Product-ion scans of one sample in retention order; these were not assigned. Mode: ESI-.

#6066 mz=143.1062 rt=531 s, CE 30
mz:143.1061 ab:10000; mz:136.9953 ab:2337; mz:107.6578 ab:2045

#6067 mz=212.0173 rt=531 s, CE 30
mz:148.1115 ab:10000; mz:146.0959 ab:4861; mz:141.0000 ab:3093; mz:92.0489 ab:3051; mz:136.0422 ab:2432; mz:156.0109 ab:2261; mz:134.0264 ab:702

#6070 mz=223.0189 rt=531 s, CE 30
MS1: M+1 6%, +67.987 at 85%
mz:141.0153 ab:10000; mz:99.0048 ab:441

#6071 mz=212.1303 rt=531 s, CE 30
mz:148.1116 ab:10000; mz:146.0959 ab:4485; mz:141.0000 ab:3132; mz:92.0490 ab:3044; mz:136.0423 ab:2246; mz:156.0108 ab:2142

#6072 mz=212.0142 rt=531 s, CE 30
mz:148.1116 ab:10000; mz:146.0959 ab:4698; mz:92.0489 ab:3155; mz:140.9999 ab:3080; mz:136.0421 ab:2335; mz:156.0108 ab:2142; mz:212.0110 ab:689; mz:134.0263 ab:536

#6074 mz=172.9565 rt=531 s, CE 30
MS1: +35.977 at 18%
mz:154.9458 ab:10000; mz:172.9565 ab:2070; mz:76.9684 ab:225

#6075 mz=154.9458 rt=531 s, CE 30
mz:154.9458 ab:10000; mz:72.9914 ab:1338; mz:124.4899 ab:119; mz:138.8864 ab:113

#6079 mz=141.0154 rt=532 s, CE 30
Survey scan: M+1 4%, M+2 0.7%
mz:77.4787 ab:10000; mz:92.2446 ab:9062; mz:85.8996 ab:8571; mz:81.5017 ab:8448

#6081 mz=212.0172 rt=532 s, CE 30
mz:148.1116 ab:10000; mz:146.0959 ab:4419; mz:140.9999 ab:3286; mz:92.0490 ab:2709; mz:136.0421 ab:2364; mz:156.0108 ab:1918

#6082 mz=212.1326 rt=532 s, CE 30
mz:148.1116 ab:10000; mz:146.0959 ab:4418; mz:92.0489 ab:3363; mz:140.9999 ab:3239; mz:136.0419 ab:2954; mz:156.0112 ab:2571; mz:212.1362 ab:764; mz:134.0266 ab:713

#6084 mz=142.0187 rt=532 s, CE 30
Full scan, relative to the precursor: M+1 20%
mz:136.6850 ab:10000

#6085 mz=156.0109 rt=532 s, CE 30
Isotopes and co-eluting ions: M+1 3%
mz:156.0110 ab:10000; mz:92.0490 ab:4700; mz:79.9794 ab:432; mz:78.9718 ab:176

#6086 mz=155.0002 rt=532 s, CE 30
mz:72.9915 ab:10000; mz:124.8944 ab:983; mz:119.9309 ab:982; mz:83.9891 ab:947

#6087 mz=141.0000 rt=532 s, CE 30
mz:120.4393 ab:10000; mz:138.9173 ab:9326; mz:137.5628 ab:8208

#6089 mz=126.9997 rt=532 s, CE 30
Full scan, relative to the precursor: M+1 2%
mz:103.7160 ab:10000; mz:83.5137 ab:9391; mz:85.2258 ab:7999

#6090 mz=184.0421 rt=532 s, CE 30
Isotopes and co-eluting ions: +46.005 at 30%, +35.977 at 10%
mz:184.0421 ab:10000; mz:166.0313 ab:851; mz:76.9685 ab:570; mz:94.9788 ab:509; mz:182.0264 ab:219; mz:168.2138 ab:96; mz:86.1182 ab:95

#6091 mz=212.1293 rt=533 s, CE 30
mz:148.1116 ab:10000; mz:146.0959 ab:5125; mz:140.9999 ab:3535; mz:92.0490 ab:3196; mz:156.0110 ab:2503; mz:136.0421 ab:2486; mz:134.0269 ab:488

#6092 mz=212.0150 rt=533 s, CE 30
mz:148.1116 ab:10000; mz:146.0959 ab:4360; mz:140.9999 ab:3353; mz:92.0490 ab:3008; mz:156.0110 ab:1959; mz:136.0422 ab:1944; mz:212.0117 ab:678; mz:134.0264 ab:469

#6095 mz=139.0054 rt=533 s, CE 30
mz:96.9584 ab:10000; mz:139.0054 ab:2771

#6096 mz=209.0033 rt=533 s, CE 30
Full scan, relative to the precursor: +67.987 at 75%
mz:126.9997 ab:10000; mz:141.0150 ab:1560; mz:200.0045 ab:660; mz:76.9686 ab:470; mz:191.0562 ab:409; mz:154.9468 ab:382; mz:127.0359 ab:378; mz:180.0471 ab:335; mz:183.0229 ab:320

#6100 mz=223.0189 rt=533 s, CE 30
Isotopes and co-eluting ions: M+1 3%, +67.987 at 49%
mz:141.0153 ab:10000; mz:141.0518 ab:498

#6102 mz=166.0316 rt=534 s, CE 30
mz:75.9715 ab:10000; mz:139.3468 ab:9674

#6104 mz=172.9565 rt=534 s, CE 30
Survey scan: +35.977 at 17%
mz:154.9458 ab:10000; mz:172.9564 ab:2048

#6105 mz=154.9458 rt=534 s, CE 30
mz:154.9458 ab:10000; mz:72.9915 ab:1150; mz:73.0279 ab:183; mz:149.9881 ab:136; mz:111.0794 ab:123; mz:85.8653 ab:116

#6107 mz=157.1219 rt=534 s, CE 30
mz:157.1219 ab:10000; mz:113.9246 ab:7100; mz:75.0070 ab:1958; mz:98.9376 ab:1464; mz:93.0524 ab:894; mz:113.0956 ab:403; mz:89.0228 ab:374; mz:92.0491 ab:257; mz:114.9321 ab:209; mz:126.1273 ab:198

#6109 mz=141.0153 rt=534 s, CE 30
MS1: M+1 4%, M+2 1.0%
mz:119.5603 ab:10000; mz:84.2087 ab:9282; mz:93.9506 ab:8950; mz:96.8638 ab:8750

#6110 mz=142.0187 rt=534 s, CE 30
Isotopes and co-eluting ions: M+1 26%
mz:80.6070 ab:10000; mz:89.9693 ab:8103

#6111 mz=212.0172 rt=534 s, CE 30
mz:148.1116 ab:10000; mz:146.0961 ab:4783; mz:140.9999 ab:3250; mz:92.0490 ab:2798; mz:136.0422 ab:2294; mz:156.0109 ab:2135; mz:212.0137 ab:638; mz:134.0267 ab:629

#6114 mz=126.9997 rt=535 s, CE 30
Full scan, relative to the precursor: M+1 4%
mz:114.0831 ab:10000; mz:77.0357 ab:9661; mz:114.9930 ab:9379; mz:84.0825 ab:9084; mz:111.9296 ab:8814; mz:90.0412 ab:8695; mz:109.1262 ab:8620; mz:75.0993 ab:8344; mz:124.0932 ab:7735

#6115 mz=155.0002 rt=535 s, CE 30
mz:72.9917 ab:10000; mz:72.0699 ab:804

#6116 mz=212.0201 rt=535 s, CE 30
mz:148.1116 ab:10000; mz:146.0960 ab:4891; mz:140.9998 ab:3281; mz:92.0490 ab:3095; mz:136.0421 ab:2269; mz:156.0109 ab:1766

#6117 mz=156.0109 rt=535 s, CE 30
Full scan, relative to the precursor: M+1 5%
mz:156.0109 ab:10000; mz:92.0490 ab:4614; mz:79.9794 ab:380; mz:78.9718 ab:183

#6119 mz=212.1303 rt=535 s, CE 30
mz:148.1116 ab:10000; mz:146.0959 ab:4977; mz:140.9999 ab:3096; mz:92.0489 ab:2800; mz:136.0422 ab:2183; mz:156.0109 ab:2135

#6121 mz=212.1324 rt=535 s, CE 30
mz:148.1116 ab:10000; mz:146.0959 ab:4578; mz:92.0490 ab:3066; mz:140.9999 ab:2966; mz:136.0422 ab:2363; mz:156.0108 ab:2090

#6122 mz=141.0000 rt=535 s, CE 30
mz:106.7524 ab:10000; mz:133.1387 ab:9697; mz:100.9688 ab:9180

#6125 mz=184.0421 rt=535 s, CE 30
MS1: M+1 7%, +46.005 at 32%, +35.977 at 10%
mz:184.0421 ab:10000; mz:166.0312 ab:1061; mz:76.9684 ab:613; mz:94.9789 ab:504; mz:182.0265 ab:181

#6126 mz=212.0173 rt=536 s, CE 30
mz:148.1116 ab:10000; mz:146.0960 ab:4988; mz:141.0000 ab:3551; mz:92.0490 ab:3132; mz:136.0419 ab:2543; mz:156.0108 ab:2274; mz:134.0267 ab:505

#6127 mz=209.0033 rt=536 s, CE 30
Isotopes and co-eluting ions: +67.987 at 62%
mz:126.9996 ab:10000; mz:141.0153 ab:1820; mz:166.9829 ab:530; mz:191.0559 ab:509; mz:76.9684 ab:445; mz:84.9889 ab:388; mz:203.1799 ab:332; mz:99.0045 ab:320

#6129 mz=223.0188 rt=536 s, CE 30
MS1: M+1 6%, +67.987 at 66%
mz:141.0154 ab:10000; mz:99.0050 ab:402

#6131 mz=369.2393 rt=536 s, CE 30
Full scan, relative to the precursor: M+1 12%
mz:201.4533 ab:10000; mz:333.2077 ab:6846; mz:134.8166 ab:6445; mz:161.3580 ab:6265; mz:81.6626 ab:6260; mz:101.4475 ab:6187; mz:147.2210 ab:5928; mz:132.4074 ab:5854; mz:78.0071 ab:5684; mz:96.4661 ab:5508

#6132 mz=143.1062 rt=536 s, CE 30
mz:143.1060 ab:10000; mz:134.9445 ab:2722; mz:90.1360 ab:2074; mz:99.4078 ab:1831

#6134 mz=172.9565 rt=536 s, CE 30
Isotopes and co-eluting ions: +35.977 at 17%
mz:154.9458 ab:10000; mz:172.9564 ab:2108

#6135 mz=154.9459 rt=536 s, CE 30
mz:154.9458 ab:10000; mz:72.9915 ab:1127; mz:145.1232 ab:130; mz:73.0279 ab:114

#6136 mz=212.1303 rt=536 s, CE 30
mz:148.1116 ab:10000; mz:146.0959 ab:4444; mz:140.9999 ab:3498; mz:92.0490 ab:3125; mz:136.0423 ab:2287; mz:156.0108 ab:2235; mz:212.1335 ab:658; mz:134.0269 ab:638

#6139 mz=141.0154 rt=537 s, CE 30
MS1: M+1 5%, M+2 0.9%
mz:74.0697 ab:10000; mz:81.9608 ab:9800; mz:100.9965 ab:8613; mz:85.0068 ab:8516; mz:97.9077 ab:8438; mz:92.9836 ab:8403; mz:111.9314 ab:8330; mz:141.0164 ab:8286; mz:93.0124 ab:8198; mz:98.8915 ab:7969; mz:75.8911 ab:7681; mz:70.9749 ab:7559; mz:117.1346 ab:7437

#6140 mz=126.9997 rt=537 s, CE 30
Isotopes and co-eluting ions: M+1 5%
mz:97.1574 ab:10000; mz:93.0248 ab:9509

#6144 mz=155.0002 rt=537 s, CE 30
mz:72.9915 ab:10000; mz:82.3602 ab:1241; mz:147.7157 ab:1239

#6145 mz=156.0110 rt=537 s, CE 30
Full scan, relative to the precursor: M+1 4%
mz:156.0109 ab:10000; mz:92.0490 ab:4907; mz:79.9796 ab:439; mz:78.9718 ab:198

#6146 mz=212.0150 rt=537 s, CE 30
mz:148.1116 ab:10000; mz:146.0959 ab:4663; mz:140.9998 ab:3302; mz:92.0490 ab:3259; mz:136.0422 ab:2580; mz:156.0110 ab:2381; mz:212.0111 ab:679; mz:134.0264 ab:482

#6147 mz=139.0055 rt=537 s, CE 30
mz:96.9584 ab:10000; mz:139.0053 ab:3853; mz:120.9178 ab:415

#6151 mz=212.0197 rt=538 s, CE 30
mz:148.1117 ab:10000; mz:146.0959 ab:4920; mz:141.0000 ab:3231; mz:92.0490 ab:2922; mz:156.0110 ab:2449; mz:136.0421 ab:2123; mz:134.0264 ab:479

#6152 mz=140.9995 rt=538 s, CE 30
mz:86.0710 ab:10000; mz:114.1787 ab:9419; mz:70.1258 ab:8496; mz:71.9872 ab:7729

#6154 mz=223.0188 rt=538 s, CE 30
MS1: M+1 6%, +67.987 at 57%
mz:141.0153 ab:10000; mz:141.0512 ab:415; mz:99.0050 ab:216

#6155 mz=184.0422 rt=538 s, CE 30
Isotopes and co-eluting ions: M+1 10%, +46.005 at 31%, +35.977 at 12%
mz:184.0421 ab:10000; mz:166.0315 ab:1100; mz:76.9683 ab:538; mz:94.9789 ab:427; mz:182.0269 ab:147; mz:174.8382 ab:91

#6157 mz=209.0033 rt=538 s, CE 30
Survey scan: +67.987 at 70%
mz:126.9996 ab:10000; mz:141.0154 ab:2036; mz:191.0539 ab:549; mz:127.0357 ab:524; mz:76.9688 ab:439; mz:166.9827 ab:436; mz:156.1423 ab:342; mz:102.9554 ab:340; mz:123.1311 ab:333

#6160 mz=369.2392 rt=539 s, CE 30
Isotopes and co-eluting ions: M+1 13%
mz:254.9055 ab:10000; mz:121.1508 ab:7856; mz:191.9857 ab:7769; mz:76.0295 ab:7378

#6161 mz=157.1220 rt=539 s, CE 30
mz:157.1219 ab:10000; mz:113.9246 ab:9399; mz:98.9378 ab:2080; mz:75.0070 ab:1953; mz:93.0523 ab:898; mz:89.0227 ab:548; mz:113.0956 ab:511

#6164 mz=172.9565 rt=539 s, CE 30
mz:154.9458 ab:10000; mz:172.9565 ab:2079

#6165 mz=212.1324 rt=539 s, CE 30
mz:148.1116 ab:10000; mz:146.0959 ab:4861; mz:92.0489 ab:3294; mz:140.9999 ab:3032; mz:136.0421 ab:2393; mz:156.0108 ab:2120; mz:134.0260 ab:458

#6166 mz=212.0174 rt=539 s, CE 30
mz:148.1116 ab:10000; mz:146.0959 ab:4582; mz:92.0489 ab:3164; mz:141.0001 ab:2582; mz:136.0423 ab:2367; mz:156.0108 ab:2089; mz:134.0265 ab:560

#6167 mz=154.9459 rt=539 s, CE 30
mz:154.9458 ab:10000; mz:72.9915 ab:1293; mz:86.6853 ab:105; mz:95.6311 ab:103

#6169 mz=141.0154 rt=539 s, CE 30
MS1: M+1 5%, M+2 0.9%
mz:129.0742 ab:10000; mz:119.3013 ab:8550; mz:75.1518 ab:8125

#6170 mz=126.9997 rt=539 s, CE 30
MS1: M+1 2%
mz:93.5518 ab:10000; mz:105.1084 ab:9808

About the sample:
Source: Homo sapiens
Mass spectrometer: Thermo Q Exactive Plus Orbitrap
Material: jejunum lumen supernatant
Time: time point 10
Method: CSH, negative mode
Sample: factor: Time point 10
Title: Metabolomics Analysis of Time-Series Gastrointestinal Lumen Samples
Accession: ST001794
